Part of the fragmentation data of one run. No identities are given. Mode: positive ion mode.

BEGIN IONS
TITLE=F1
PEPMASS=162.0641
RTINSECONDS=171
116.0541 100
144.0492 58
89.0439 42
134.0644 38
107.0539 12
117.0586 11
133.0565 7
145.0529 7
106.0704 6
105.0495 6
END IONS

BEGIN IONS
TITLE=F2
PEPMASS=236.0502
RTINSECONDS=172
162.0587 100
86.1015 38
130.0906 31
144.0492 24
84.0866 24
187.1490 19
147.1168 17
116.0533 15
110.0758 14
142.1278 12
END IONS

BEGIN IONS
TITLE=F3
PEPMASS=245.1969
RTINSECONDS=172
86.1018 100
162.0593 65
238.0420 16
155.1228 11
210.0474 11
220.0301 11
84.0866 11
144.0501 10
228.0588 9
69.0765 7
END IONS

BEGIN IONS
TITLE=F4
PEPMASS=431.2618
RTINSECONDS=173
217.1221 100
187.1483 68
162.0594 28
120.0853 27
86.1017 23
70.0709 22
229.1591 16
147.1176 16
218.1266 14
219.1539 12
END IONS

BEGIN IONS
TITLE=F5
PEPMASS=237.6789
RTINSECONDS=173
86.1017 100
84.0865 88
187.1475 63
130.0902 60
162.0588 40
147.1176 35
142.1281 24
161.0507 19
120.0846 18
144.0502 17
END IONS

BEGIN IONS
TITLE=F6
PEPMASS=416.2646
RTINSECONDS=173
162.0590 100
208.0640 45
190.0540 19
163.0623 12
86.1018 7
209.0670 6
201.1269 6
129.1073 6
229.1594 4
110.0762 3
END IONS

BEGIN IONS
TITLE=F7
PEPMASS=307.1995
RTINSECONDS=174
175.1232 100
272.1744 87
86.1021 67
120.0854 41
130.0912 35
110.0759 35
129.1066 28
188.0751 28
84.0872 28
147.1174 27
END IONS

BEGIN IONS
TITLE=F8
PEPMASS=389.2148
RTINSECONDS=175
86.1022 100
159.0963 88
217.0844 52
110.0758 49
187.1479 41
157.1385 38
143.1221 38
129.1068 32
189.0908 31
120.0849 31
END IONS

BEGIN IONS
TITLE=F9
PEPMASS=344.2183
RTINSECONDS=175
86.1023 100
147.1170 75
129.1070 69
130.0902 64
262.1439 57
84.0862 49
141.1069 45
127.0911 39
72.0868 39
155.1222 37
END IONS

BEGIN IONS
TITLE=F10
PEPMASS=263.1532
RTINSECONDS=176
120.0854 100
72.0869 23
104.0584 15
116.0748 13
103.0593 11
145.0321 10
177.0617 8
86.1015 7
166.0918 7
221.0604 7
END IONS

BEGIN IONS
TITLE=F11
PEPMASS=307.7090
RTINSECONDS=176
175.1234 100
86.1022 73
110.0762 65
272.1747 64
187.1475 38
147.1171 36
127.0909 35
301.1913 35
244.1687 35
129.1079 32
END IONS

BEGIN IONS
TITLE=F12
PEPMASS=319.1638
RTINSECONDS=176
277.1328 100
302.1277 36
259.1221 33
231.0800 27
284.1180 15
278.1357 13
86.1020 10
233.1434 9
156.0819 9
110.0763 9
END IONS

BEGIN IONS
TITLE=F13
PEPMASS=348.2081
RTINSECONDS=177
86.1023 100
72.0866 81
171.1534 55
129.1070 49
110.0755 43
136.0796 42
201.1272 41
173.1324 36
84.0866 32
187.1475 32
END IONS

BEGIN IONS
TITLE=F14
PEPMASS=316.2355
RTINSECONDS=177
277.1328 100
259.1233 40
302.1282 38
231.0802 28
72.0866 19
173.1334 19
86.1018 19
171.1538 17
284.1176 13
159.1167 12
END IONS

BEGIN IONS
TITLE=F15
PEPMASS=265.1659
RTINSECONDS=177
120.0856 100
72.0870 36
166.0910 13
116.0757 12
103.0593 9
121.0887 7
221.0599 7
177.0693 4
70.0712 4
247.0750 3
END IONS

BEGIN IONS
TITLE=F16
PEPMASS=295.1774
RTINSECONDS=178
136.0803 100
119.0541 17
91.0598 13
137.0835 7
86.1018 3
END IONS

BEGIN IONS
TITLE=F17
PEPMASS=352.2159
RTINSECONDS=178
86.1019 100
201.1275 80
129.1071 58
173.1331 49
143.1223 49
187.1481 47
156.1067 37
136.0801 34
84.0865 23
261.1588 22
END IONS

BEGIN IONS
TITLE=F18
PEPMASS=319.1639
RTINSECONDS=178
277.1329 100
159.1170 51
259.1220 36
302.1281 29
231.0805 29
86.1018 25
136.0806 20
110.0759 15
156.0811 15
284.1180 15
END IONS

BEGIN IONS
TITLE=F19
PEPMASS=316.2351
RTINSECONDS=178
159.1176 100
277.1328 85
86.1019 68
136.0804 40
302.1276 37
72.0868 37
129.1066 35
110.0764 35
259.1225 33
231.0797 32
END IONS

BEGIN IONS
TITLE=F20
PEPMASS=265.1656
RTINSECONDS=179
120.0855 100
72.0867 23
116.0759 15
103.0589 9
121.0891 9
166.0907 7
110.0760 5
70.0707 4
END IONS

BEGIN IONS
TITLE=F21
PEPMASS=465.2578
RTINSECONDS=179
169.1378 100
305.1844 81
227.1066 53
104.0580 52
197.1326 47
199.1111 41
204.1378 40
129.1064 40
130.0902 36
147.1171 34
END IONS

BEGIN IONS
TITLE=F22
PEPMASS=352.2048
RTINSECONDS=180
86.1019 100
136.0807 52
129.1068 51
143.1218 40
248.1430 36
147.1167 34
187.1477 28
201.1273 28
130.0919 28
84.0861 23
END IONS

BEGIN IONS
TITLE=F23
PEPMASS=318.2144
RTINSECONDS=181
159.1172 100
114.0964 13
86.1017 12
72.0871 11
160.1202 7
173.1333 5
102.0967 4
143.1228 4
120.0852 3
187.1118 3
END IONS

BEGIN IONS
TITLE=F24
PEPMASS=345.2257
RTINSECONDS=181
186.1277 100
141.1066 77
127.0910 44
86.1016 40
169.1009 32
152.0751 28
200.1428 20
72.0870 19
132.1067 19
129.1066 16
END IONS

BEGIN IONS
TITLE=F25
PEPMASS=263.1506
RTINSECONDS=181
120.0854 100
116.0752 22
103.0588 12
121.0887 7
72.0874 5
110.0765 5
70.0717 4
86.1020 4
END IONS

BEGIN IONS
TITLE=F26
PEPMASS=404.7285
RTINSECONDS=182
86.1017 100
110.0757 92
120.0851 92
129.1073 62
136.0804 45
155.0855 38
130.0926 38
173.1310 37
147.1176 36
143.1216 35
END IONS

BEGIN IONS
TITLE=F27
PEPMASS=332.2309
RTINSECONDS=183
173.1327 100
132.0489 40
128.1113 24
330.1229 18
244.1111 15
101.0761 14
105.0626 12
72.0872 11
120.0862 9
129.1077 9
END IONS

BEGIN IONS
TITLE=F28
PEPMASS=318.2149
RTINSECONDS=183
159.1175 100
86.1019 27
173.1331 23
114.0960 15
102.0963 14
72.0867 13
110.0755 11
84.0859 11
130.0908 8
129.1065 6
END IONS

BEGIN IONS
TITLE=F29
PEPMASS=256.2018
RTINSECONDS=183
238.1836 100
220.1730 66
239.1865 10
120.0858 7
221.1763 6
108.0859 6
96.0857 5
192.1794 5
94.0709 4
122.1012 4
END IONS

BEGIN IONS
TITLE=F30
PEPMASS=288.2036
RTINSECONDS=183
129.1070 100
72.0866 35
86.1019 18
132.1063 9
170.1008 6
143.1228 5
130.1099 5
120.0859 5
157.1017 4
84.0861 3
END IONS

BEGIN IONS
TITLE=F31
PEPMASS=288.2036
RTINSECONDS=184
129.1068 100
72.0872 36
86.1010 24
170.1008 18
110.0763 11
143.1219 10
84.0870 7
132.1059 7
120.0851 7
130.1093 7
END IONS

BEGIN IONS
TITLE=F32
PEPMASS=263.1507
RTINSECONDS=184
120.0852 100
116.0750 22
103.0592 13
121.0885 7
70.0715 6
84.0862 4
110.0760 4
END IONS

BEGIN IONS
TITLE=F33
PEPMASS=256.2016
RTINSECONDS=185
238.1835 100
220.1730 64
120.0849 17
239.1864 12
221.1777 11
110.0760 10
96.0867 9
84.0858 7
108.0865 6
130.0900 6
END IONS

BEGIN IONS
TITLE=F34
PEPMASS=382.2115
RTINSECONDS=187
146.0645 100
192.0697 56
110.0759 21
223.1590 12
147.0673 9
193.0732 7
178.1381 6
251.1532 4
173.1325 4
136.0805 4
END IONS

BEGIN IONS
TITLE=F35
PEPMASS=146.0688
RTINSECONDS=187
128.0541 100
129.0508 27
91.0596 15
117.0621 10
105.0500 8
101.0431 5
130.0465 5
95.0544 4
118.0693 4
119.0529 4
END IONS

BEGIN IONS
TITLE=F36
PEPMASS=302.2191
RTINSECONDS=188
188.0748 100
159.0963 84
132.1068 66
72.0870 51
143.1226 48
146.0641 46
144.0850 41
86.1023 40
132.0856 38
203.1431 25
END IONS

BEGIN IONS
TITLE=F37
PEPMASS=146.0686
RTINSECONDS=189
128.0542 100
129.0508 27
91.0602 15
117.0625 10
105.0493 7
118.0682 5
130.0485 4
101.0444 3
END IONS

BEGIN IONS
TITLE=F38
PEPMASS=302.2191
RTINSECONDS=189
188.0750 100
159.0959 77
146.0648 54
72.0868 49
144.0841 31
86.1024 31
132.0855 31
132.1071 28
143.1229 23
110.0769 22
END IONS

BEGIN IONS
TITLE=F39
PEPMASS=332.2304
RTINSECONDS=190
136.0802 100
233.1534 86
86.1017 82
173.1327 77
72.0867 77
132.1064 65
123.0486 60
137.0837 58
128.1111 52
187.1479 43
END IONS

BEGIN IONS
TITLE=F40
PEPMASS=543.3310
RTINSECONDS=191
230.1174 100
183.1172 16
213.0911 12
231.1199 11
201.1273 10
86.1019 9
343.1998 7
133.0659 7
296.2009 6
173.1338 6
END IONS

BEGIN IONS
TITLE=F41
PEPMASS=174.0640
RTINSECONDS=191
128.0536 100
146.0647 95
132.0488 40
129.0527 15
104.0550 12
147.0668 11
91.0601 11
118.0693 7
117.0624 4
END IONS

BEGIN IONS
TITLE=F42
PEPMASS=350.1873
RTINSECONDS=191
162.0595 100
143.0856 54
120.0857 48
136.0802 41
86.1016 21
191.0887 15
193.1004 13
110.0763 12
104.0578 9
207.1163 9
END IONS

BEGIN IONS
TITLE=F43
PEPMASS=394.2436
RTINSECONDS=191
136.0801 100
120.0855 79
86.1019 64
110.0756 59
267.1110 50
237.1264 45
239.1183 40
183.1164 33
130.0906 28
70.0708 28
END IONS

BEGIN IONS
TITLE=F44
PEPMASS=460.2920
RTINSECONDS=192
173.1327 100
147.0806 68
86.1017 38
201.1272 36
130.0542 33
260.1636 29
174.1357 10
243.1374 9
203.1067 5
199.1840 5
END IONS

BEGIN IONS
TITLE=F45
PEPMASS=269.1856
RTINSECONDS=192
133.1061 100
147.1207 62
107.0906 60
179.1097 59
105.0746 58
109.1056 45
173.1370 45
135.0853 43
145.1059 43
95.0904 42
END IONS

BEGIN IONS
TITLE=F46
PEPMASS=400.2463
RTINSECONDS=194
129.1069 100
201.1273 59
215.1428 58
240.1376 37
72.0871 27
86.1015 23
84.0864 18
187.1105 11
70.0711 9
156.1069 8
END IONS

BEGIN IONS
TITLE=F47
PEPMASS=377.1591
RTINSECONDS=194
243.0912 100
172.0912 15
244.0936 12
216.0800 11
200.0861 5
359.1379 5
120.0851 5
86.1016 4
129.1064 4
END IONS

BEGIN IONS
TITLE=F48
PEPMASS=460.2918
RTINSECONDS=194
173.1326 100
86.1020 78
147.0811 61
201.1274 51
120.0849 35
130.0545 31
260.1649 27
136.0804 25
110.0768 17
129.1066 15
END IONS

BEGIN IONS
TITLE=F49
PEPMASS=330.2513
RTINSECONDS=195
86.1015 100
185.1685 62
72.0868 41
136.0807 31
231.1732 25
120.0848 19
268.1331 19
110.0760 16
130.0917 16
84.0869 9
END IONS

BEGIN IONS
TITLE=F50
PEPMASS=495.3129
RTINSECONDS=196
466.2720 100
478.2720 42
467.2744 36
155.1224 33
421.2142 33
452.2564 32
225.0948 23
112.1167 20
479.2752 13
350.1771 13
END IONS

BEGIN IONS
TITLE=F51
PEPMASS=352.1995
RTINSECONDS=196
159.1169 100
152.0751 69
150.0592 61
130.0696 48
120.0855 46
136.0799 44
163.0907 30
225.0900 27
281.1317 23
166.0892 21
END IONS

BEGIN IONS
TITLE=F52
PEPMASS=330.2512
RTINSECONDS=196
171.1540 100
86.1024 98
72.0872 70
110.0757 59
136.0801 47
268.1330 47
120.0855 43
231.1739 39
173.1334 38
185.1698 24
END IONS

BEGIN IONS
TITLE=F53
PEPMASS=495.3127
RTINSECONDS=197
466.2718 100
478.2723 46
155.1222 42
421.2148 41
467.2757 37
452.2569 32
225.0946 30
112.1171 29
350.1782 19
129.1429 19
END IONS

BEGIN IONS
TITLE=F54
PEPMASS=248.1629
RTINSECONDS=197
225.0951 100
155.1226 61
112.1167 18
84.0862 16
226.0985 15
210.0712 14
113.0756 13
107.0541 11
131.0539 10
91.0597 9
END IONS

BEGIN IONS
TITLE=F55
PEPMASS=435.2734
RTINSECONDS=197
227.1061 100
185.1689 99
199.1119 96
86.1017 86
204.1386 71
318.1805 52
129.1069 41
329.1867 36
301.1549 35
173.1317 32
END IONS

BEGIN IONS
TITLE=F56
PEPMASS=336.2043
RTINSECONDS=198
143.1224 100
159.0967 85
120.0856 63
72.0866 36
170.0642 35
166.0906 32
130.0710 31
132.0851 30
175.0929 18
86.1024 18
END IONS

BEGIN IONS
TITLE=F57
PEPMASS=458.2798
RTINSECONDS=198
206.1210 100
222.1164 95
136.0805 20
221.1326 18
441.2403 18
277.1941 18
293.1905 18
205.1371 16
86.1019 14
207.1240 14
END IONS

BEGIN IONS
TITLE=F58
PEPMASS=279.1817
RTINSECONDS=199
86.1020 100
120.0858 74
166.0909 11
69.0760 7
87.1052 6
121.0888 5
103.0593 4
END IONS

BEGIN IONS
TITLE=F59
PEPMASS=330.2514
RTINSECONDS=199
171.1537 100
72.0870 85
164.0748 27
165.0788 21
231.1740 18
86.1016 18
199.1482 14
132.1064 12
172.1570 10
185.1695 9
END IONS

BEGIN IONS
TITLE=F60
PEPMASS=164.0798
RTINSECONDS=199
122.0648 100
118.0696 45
146.0647 36
94.0706 34
104.0549 33
91.0599 27
119.0538 13
117.0616 13
136.0802 13
105.0503 8
END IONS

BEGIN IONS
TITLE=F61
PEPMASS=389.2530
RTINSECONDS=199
173.1326 100
86.1020 45
201.1275 16
189.1274 15
174.1363 8
120.0859 7
136.0812 6
164.0749 5
128.1112 4
129.1075 4
END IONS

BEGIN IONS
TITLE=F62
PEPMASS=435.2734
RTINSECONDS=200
86.1025 100
185.1690 81
120.0854 60
215.1427 59
129.1070 56
70.0715 56
227.1074 49
110.0770 45
173.1336 45
199.1120 44
END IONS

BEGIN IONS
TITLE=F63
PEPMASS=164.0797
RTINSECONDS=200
122.0646 100
118.0696 52
94.0704 44
146.0642 38
104.0543 33
91.0594 30
117.0618 17
119.0537 14
136.0796 14
105.0505 10
END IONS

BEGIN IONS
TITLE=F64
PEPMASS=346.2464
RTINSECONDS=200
187.1479 100
86.1018 32
142.1271 22
101.0755 13
188.1517 9
143.1230 8
120.0849 6
84.0869 5
164.0740 4
129.1074 4
END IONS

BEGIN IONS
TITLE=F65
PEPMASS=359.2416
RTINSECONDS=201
200.1433 100
155.1223 90
86.1022 62
141.1067 49
183.1172 44
132.1064 16
166.0900 13
138.0963 10
120.0853 8
129.1067 7
END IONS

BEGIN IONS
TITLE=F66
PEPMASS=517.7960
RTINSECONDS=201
127.0914 100
155.0863 93
286.1428 75
136.0802 75
159.1167 57
171.1173 54
147.1172 53
187.1121 52
143.1228 51
224.1067 51
END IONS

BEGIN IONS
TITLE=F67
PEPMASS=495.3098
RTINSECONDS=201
86.1020 100
493.2829 99
187.1481 86
279.1369 62
265.0897 58
466.2701 58
280.1413 54
173.1322 52
155.1226 48
197.1326 44
END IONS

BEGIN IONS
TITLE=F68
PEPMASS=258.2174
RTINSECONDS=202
240.1993 100
222.1889 42
241.2022 9
95.0903 5
223.1913 5
81.0750 3
70.0714 3
109.1063 3
END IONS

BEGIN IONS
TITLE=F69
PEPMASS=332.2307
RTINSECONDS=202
173.1325 100
86.1020 53
128.1116 14
120.0852 14
174.1360 10
72.0872 5
171.1539 5
110.0762 4
132.1060 4
201.1291 4
END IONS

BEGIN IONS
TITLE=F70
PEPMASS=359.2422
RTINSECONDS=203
86.1018 100
200.1434 96
155.1223 95
141.1063 76
183.1173 52
166.0910 36
188.0746 30
212.0955 30
132.1067 30
187.1105 25
END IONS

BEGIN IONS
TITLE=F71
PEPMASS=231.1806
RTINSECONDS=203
72.0869 100
86.1018 20
205.1017 17
132.1063 7
73.0896 5
END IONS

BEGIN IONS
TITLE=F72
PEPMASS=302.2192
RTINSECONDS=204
86.1021 100
143.1227 99
132.1066 13
120.0856 9
144.1248 8
129.1069 6
189.1267 5
218.1573 5
87.1049 5
171.1173 4
END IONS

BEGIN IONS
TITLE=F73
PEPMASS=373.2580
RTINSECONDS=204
197.1327 100
196.1485 100
86.1018 71
214.1584 46
242.1529 28
129.0705 28
84.0500 24
83.0663 22
132.1073 22
152.1117 19
END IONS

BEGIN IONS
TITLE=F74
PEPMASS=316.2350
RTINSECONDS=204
86.1019 100
188.0747 64
157.1379 49
146.0650 30
110.0766 20
132.1068 19
287.1207 19
269.1090 13
120.0854 13
203.1419 9
END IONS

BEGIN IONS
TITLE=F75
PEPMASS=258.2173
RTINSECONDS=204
240.1995 100
222.1892 36
241.2027 9
121.1059 4
70.0718 4
95.0891 3
120.0847 3
223.1902 3
123.1226 3
END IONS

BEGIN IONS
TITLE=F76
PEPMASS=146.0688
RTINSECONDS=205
128.0541 100
129.0513 25
130.0466 4
105.0498 3
END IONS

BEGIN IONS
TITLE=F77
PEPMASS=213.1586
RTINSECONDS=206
135.1214 100
93.0755 33
107.0902 19
79.0600 18
133.1058 14
136.1251 9
91.0589 7
105.0504 7
105.0743 7
149.1360 6
END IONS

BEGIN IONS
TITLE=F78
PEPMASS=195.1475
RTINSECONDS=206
135.1212 100
93.0751 35
79.0604 30
107.0900 27
133.1055 21
105.0749 18
91.0600 17
81.0752 8
105.0487 8
107.0538 8
END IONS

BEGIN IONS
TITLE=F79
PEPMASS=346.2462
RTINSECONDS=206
187.1486 100
86.1017 34
142.1272 21
101.0760 9
143.1225 9
188.1507 9
132.1069 8
233.1529 8
215.1429 8
275.1494 8
END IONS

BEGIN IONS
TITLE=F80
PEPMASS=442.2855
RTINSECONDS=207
206.1212 100
205.1372 18
277.1947 16
207.1243 14
276.2102 13
107.0539 12
294.2207 11
425.2451 8
220.1367 7
72.0868 5
END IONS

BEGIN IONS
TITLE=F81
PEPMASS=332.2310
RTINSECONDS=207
173.1324 100
86.1017 46
128.1112 11
174.1351 9
87.0604 4
132.1062 4
201.1264 4
END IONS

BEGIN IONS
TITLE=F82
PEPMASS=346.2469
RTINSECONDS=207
187.1481 100
86.1017 83
233.1528 38
142.1270 29
132.1068 28
215.1425 16
120.0845 16
74.0667 14
169.1368 12
101.0755 9
END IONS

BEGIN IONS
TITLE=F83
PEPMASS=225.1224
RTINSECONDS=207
163.0622 100
119.0899 60
137.1002 45
162.0579 39
91.0589 32
145.0514 24
133.1057 19
105.0747 13
164.0659 10
135.0685 10
END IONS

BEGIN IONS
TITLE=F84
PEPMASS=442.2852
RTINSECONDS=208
206.1212 100
205.1371 17
277.1948 15
207.1245 13
107.0537 12
276.2104 11
294.2203 9
425.2458 7
220.1369 7
72.0865 5
END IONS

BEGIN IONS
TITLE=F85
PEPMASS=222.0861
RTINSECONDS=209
162.0591 100
144.0486 17
134.0642 12
116.0541 7
163.0624 6
148.0435 5
107.0540 4
END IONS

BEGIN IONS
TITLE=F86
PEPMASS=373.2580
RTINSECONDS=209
86.1018 100
157.1376 71
132.1063 28
120.0854 23
197.1325 21
243.1373 19
143.1213 15
215.1416 14
189.1275 13
185.1321 10
END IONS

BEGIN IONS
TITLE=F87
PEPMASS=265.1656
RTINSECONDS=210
120.0856 100
72.0868 58
166.0899 21
121.0875 7
104.0573 5
103.0595 5
131.0537 5
86.1011 3
END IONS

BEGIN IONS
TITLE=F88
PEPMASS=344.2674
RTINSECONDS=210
86.1021 100
185.1687 55
229.1583 35
72.0863 16
245.1884 14
187.1485 12
70.0718 12
132.1068 10
142.1274 7
233.1540 6
END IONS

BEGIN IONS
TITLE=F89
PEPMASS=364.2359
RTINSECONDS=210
158.1039 100
203.1252 74
72.0872 70
120.0853 67
171.1524 65
166.0903 42
104.0578 41
86.1013 28
110.0756 19
136.0798 16
END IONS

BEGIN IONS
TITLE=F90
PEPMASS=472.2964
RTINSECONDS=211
236.1315 100
206.1213 98
137.0642 21
277.1947 20
455.2557 19
307.2044 19
235.1478 19
306.2197 17
205.1368 17
237.1342 17
END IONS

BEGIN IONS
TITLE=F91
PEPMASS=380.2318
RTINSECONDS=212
187.1481 100
86.1018 24
142.1274 18
101.0763 11
120.0857 10
188.1513 9
143.1236 7
166.0903 4
74.0658 4
END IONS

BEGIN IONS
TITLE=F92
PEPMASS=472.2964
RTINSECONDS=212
206.1214 100
236.1315 95
137.0644 21
235.1476 21
277.1957 19
307.2052 17
207.1251 16
237.1348 16
455.2581 15
205.1379 15
END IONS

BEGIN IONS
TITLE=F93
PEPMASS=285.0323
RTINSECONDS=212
108.0493 100
156.0158 96
92.0547 76
130.0219 12
110.0652 11
109.0531 5
120.0602 5
157.0186 4
65.0450 4
152.0211 3
END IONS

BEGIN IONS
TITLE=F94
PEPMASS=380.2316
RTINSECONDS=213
187.1487 100
86.1019 42
120.0859 29
142.1273 17
110.0761 15
166.0913 15
188.1514 10
101.0751 7
74.0663 6
136.0802 6
END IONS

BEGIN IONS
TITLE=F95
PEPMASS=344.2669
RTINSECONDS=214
86.1020 100
185.1689 71
72.0876 23
231.1732 17
132.1068 12
120.0858 12
229.1585 10
213.1645 8
110.0749 8
70.0715 7
END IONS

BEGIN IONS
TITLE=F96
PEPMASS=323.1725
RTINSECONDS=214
164.0746 100
136.0798 43
124.0806 29
182.0856 18
120.0857 14
165.0765 7
86.1022 7
110.0752 6
129.1056 5
84.0860 5
END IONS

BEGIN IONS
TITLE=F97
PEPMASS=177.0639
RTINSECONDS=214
89.0439 100
117.0376 77
134.0404 55
149.0633 49
145.0331 46
106.0477 30
177.0605 22
78.0524 19
105.0411 15
118.0425 9
END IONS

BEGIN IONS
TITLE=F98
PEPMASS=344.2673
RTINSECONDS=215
86.1019 100
185.1689 58
72.0870 31
245.1901 18
120.0858 11
213.1634 7
132.1064 6
186.1711 5
110.0764 5
199.1852 4
END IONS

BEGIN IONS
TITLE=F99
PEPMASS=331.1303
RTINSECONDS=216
149.0641 100
161.0640 43
152.0755 40
123.0486 36
170.0850 15
165.0596 9
295.1013 9
150.0675 8
121.0695 8
280.0785 5
END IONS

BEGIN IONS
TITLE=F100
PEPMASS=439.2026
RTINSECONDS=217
201.0586 100
323.0941 69
256.0636 63
206.1210 40
173.1323 36
422.1617 34
132.0702 33
86.1020 31
147.0487 31
129.1064 26
END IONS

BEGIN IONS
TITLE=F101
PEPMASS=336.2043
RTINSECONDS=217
120.0855 100
143.1229 44
86.1023 37
177.1072 17
136.0684 12
121.0894 10
84.0867 10
159.0952 9
170.0651 7
132.0852 7
END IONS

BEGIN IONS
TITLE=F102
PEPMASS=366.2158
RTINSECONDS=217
120.0854 100
207.1164 70
162.0953 24
144.0853 14
208.1200 9
86.1015 9
210.0813 8
110.0765 8
136.0798 7
192.0698 7
END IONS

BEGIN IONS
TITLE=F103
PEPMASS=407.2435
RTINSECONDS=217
120.0855 100
86.1020 59
215.1423 54
166.0893 34
197.1330 28
231.1155 20
277.1215 19
110.0758 18
136.0808 18
102.0602 17
END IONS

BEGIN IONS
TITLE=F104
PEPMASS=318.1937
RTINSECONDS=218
159.0961 100
132.0853 39
144.0855 32
170.0635 16
130.0701 15
160.0987 9
142.0699 8
301.1577 7
133.0889 3
145.0878 3
END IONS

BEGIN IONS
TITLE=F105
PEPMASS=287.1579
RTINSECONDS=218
215.1295 100
156.0162 24
108.0497 20
92.0553 17
110.0757 14
216.1354 10
120.0844 7
86.1016 6
158.0635 6
157.1030 5
END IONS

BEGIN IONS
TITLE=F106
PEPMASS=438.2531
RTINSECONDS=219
147.0484 100
204.1058 60
292.2048 43
275.1786 19
148.0512 10
120.0855 10
323.0931 9
205.1088 8
293.2086 8
86.1020 7
END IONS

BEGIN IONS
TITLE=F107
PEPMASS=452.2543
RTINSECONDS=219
146.0856 100
100.0806 33
259.1686 22
86.1024 10
156.0699 9
147.0888 8
241.1582 7
213.1644 7
120.0856 6
166.0906 3
END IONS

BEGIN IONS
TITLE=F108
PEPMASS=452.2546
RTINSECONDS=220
146.0857 100
100.0807 39
259.1686 18
86.1020 11
156.0703 9
147.0889 8
213.1644 6
120.0860 6
241.1589 5
END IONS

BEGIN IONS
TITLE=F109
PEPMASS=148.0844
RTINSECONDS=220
106.0702 100
130.0698 74
103.0591 47
94.0709 16
120.0852 14
105.0501 13
131.0729 10
107.0733 8
95.0552 7
79.0608 6
END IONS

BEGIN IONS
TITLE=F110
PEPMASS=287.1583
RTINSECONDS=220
215.1291 100
216.1331 8
158.0641 4
END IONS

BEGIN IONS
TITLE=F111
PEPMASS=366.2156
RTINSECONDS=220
173.1322 100
86.1018 40
120.0855 34
110.0774 8
166.0908 8
128.1112 6
201.1289 5
207.1159 5
174.1359 5
84.0863 4
END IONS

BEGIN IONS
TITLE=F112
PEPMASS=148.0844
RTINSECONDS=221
106.0699 100
130.0702 62
103.0592 46
94.0704 18
105.0493 17
120.0856 14
95.0547 10
118.0693 8
107.0727 8
131.0738 7
END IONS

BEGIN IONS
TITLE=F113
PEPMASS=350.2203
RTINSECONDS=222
120.0857 100
157.1381 93
86.1018 82
166.0918 16
188.0754 10
121.0898 9
185.1339 7
146.0655 7
149.0631 6
191.1222 6
END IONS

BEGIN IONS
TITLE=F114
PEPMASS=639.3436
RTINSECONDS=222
263.1419 100
236.1166 82
313.1792 56
349.1995 44
295.1691 40
331.1898 38
116.0753 37
341.1733 31
377.1934 30
218.1063 27
END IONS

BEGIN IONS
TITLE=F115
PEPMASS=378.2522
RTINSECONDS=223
86.1017 100
120.0859 99
185.1693 58
217.1395 27
172.1196 26
176.1116 22
72.0874 19
166.0903 18
187.1479 16
221.1315 10
END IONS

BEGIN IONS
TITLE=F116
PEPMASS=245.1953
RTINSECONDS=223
86.1021 100
107.0907 36
163.1519 24
121.1055 16
109.1070 9
93.0747 9
79.0599 7
95.0925 7
91.0620 6
105.0744 6
END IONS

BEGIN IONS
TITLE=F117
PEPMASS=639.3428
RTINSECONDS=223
263.1422 100
236.1164 75
313.1797 54
349.2001 45
341.1750 35
331.1889 34
377.1952 32
295.1674 31
323.1641 30
116.0758 28
END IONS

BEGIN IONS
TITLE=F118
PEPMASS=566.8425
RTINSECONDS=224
217.1402 100
172.1187 54
86.1017 49
120.0855 41
104.0577 30
484.3043 30
171.1173 28
245.1357 26
201.1274 24
136.0801 24
END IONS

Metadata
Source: Mus musculus
Mass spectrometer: impact
Preparation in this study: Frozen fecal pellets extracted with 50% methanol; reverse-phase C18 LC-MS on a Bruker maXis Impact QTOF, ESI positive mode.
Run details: extract: 50% methanol; method: LC-MS C18 positive ESI, maXis Impact; treatment: Trypanosoma cruzi infection (CL+Luc); time: day 28 post-infection; infection phase: post; health: Chagas disease (infected); latitude and longitude as deposited: 32.84 N, 117.26 W; material: feces
